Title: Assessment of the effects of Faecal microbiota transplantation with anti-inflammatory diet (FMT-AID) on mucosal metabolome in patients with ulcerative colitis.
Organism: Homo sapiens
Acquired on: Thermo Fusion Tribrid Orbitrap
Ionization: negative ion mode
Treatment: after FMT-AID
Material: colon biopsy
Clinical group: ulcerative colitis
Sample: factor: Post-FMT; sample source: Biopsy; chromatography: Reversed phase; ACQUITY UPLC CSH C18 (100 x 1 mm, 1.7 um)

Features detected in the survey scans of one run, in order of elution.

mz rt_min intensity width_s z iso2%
304.0342 0.93 9.3e4 5 - -
381.8119 0.93 8.3e4 12 - -
160.9410 0.93 8.3e4 25 - -
152.0023 0.93 6.7e4 35 - -
198.9179 0.93 6.7e4 16 - -
137.8917 0.93 6.5e4 18 - -
180.9000 0.93 5.9e4 11 - -
252.9054 0.93 5.8e4 14 - -
476.9584 0.93 5.6e4 14 - -
190.9517 0.93 5.5e4 16 - -
110.9757 0.93 4.2e4 14 - -
197.8950 0.93 4.2e4 14 - -
252.9886 0.93 4.2e4 23 - -
319.0437 0.93 4.0e4 21 - -
574.9359 0.93 3.7e4 12 - -
306.9982 0.93 3.3e4 7 - -
330.8707 0.93 3.0e4 19 - -
364.9448 0.93 2.8e4 11 - -
290.0884 0.93 2.8e4 16 - -
428.8476 0.93 2.8e4 11 - -
383.8089 0.93 2.5e4 16 - -
388.0654 0.93 2.3e4 9 - -
248.9785 0.93 2.3e4 39 - -
861.1706 0.93 2.2e4 7 - -
549.0632 0.93 2.1e4 11 - -
343.0204 0.93 1.8e4 16 - -
408.9559 0.93 1.8e4 11 - -
266.9585 0.93 1.7e4 7 - -
254.9024 0.93 1.7e4 25 - -
210.9106 0.93 1.7e4 7 - -
284.8427 0.93 1.6e4 18 - -
230.0153 0.93 1.5e4 7 - -
314.8962 0.93 1.5e4 7 - -
319.8115 0.96 8.3e4 14 - -
297.0148 0.96 7.4e4 39 - -
96.9714 0.96 6.3e4 19 - -
194.9278 0.96 6.1e4 7 - -
321.8086 0.96 5.8e4 14 - -
341.0047 0.96 4.2e4 25 - -
268.8704 0.96 4.0e4 14 - -
560.0794 0.96 3.6e4 16 - -
298.9107 0.96 2.6e4 25 - -
138.8899 0.96 1.8e4 9 - -
303.8167 0.96 1.7e4 7 - -
132.9490 0.96 1.7e4 14 - -
224.8428 0.96 1.5e4 34 - -
252.9733 0.99 8.8e4 5 - -
393.0441 0.99 8.5e4 7 - -
116.9513 0.99 7.6e4 28 - -
763.1929 0.99 6.9e4 12 1 -
261.8054 0.99 6.7e4 28 - -
378.9815 0.99 5.8e4 30 - -
350.9503 0.99 3.2e4 11 - -
133.0107 0.99 3.2e4 7 - -
167.8367 0.99 3.0e4 25 - -
169.8336 0.99 2.6e4 26 - -
118.9483 0.99 2.6e4 23 - -
208.8670 0.99 2.3e4 39 - -
152.9958 0.99 1.9e4 30 - -
303.0125 0.99 1.8e4 12 - -
148.9589 0.99 1.8e4 21 - -
459.0311 0.99 1.6e4 12 - -
255.8162 0.99 1.5e4 30 - -
273.0019 1.02 9.7e4 7 - -
325.0414 1.02 8.7e4 7 - -
257.8792 1.02 7.9e4 12 - -
244.0229 1.02 6.8e4 5 - -
173.0092 1.02 6.0e4 16 - -
71.0137 1.02 6.0e4 11 - -
402.0921 1.02 5.8e4 7 - -
259.8763 1.02 5.4e4 12 - -
146.9619 1.02 4.7e4 30 - -
271.8270 1.02 4.5e4 35 - -
333.0276 1.02 4.3e4 7 - -
273.8241 1.02 4.1e4 28 - -
190.9730 1.02 3.8e4 16 - -
154.8687 1.02 3.4e4 41 - -
221.9026 1.02 3.1e4 18 - -
343.0523 1.02 2.7e4 7 - -
80.9761 1.02 2.6e4 14 - -
293.8560 1.02 2.5e4 16 - -
295.8529 1.02 2.3e4 12 - -
80.9759 1.02 2.3e4 21 - -
156.8657 1.02 2.1e4 37 - -
232.9396 1.02 1.7e4 11 - -
317.8818 1.02 1.3e4 21 - -
301.0429 1.05 9.4e4 9 - -
332.1101 1.05 7.1e4 5 - -
197.8136 1.05 5.2e4 74 - -
195.8165 1.05 4.9e4 60 - -
192.0337 1.05 3.9e4 9 - -
331.1262 1.05 3.5e4 14 - -
211.0015 1.05 3.2e4 11 - -
133.0112 1.05 2.4e4 7 - -
326.0649 1.05 1.8e4 14 - -
302.0356 1.05 1.5e4 42 - -
156.9907 1.05 1.2e4 30 - -
125.0010 1.08 7.7e4 19 - -
195.8059 1.08 4.2e4 41 - -
89.0336 1.08 4.2e4 12 - -
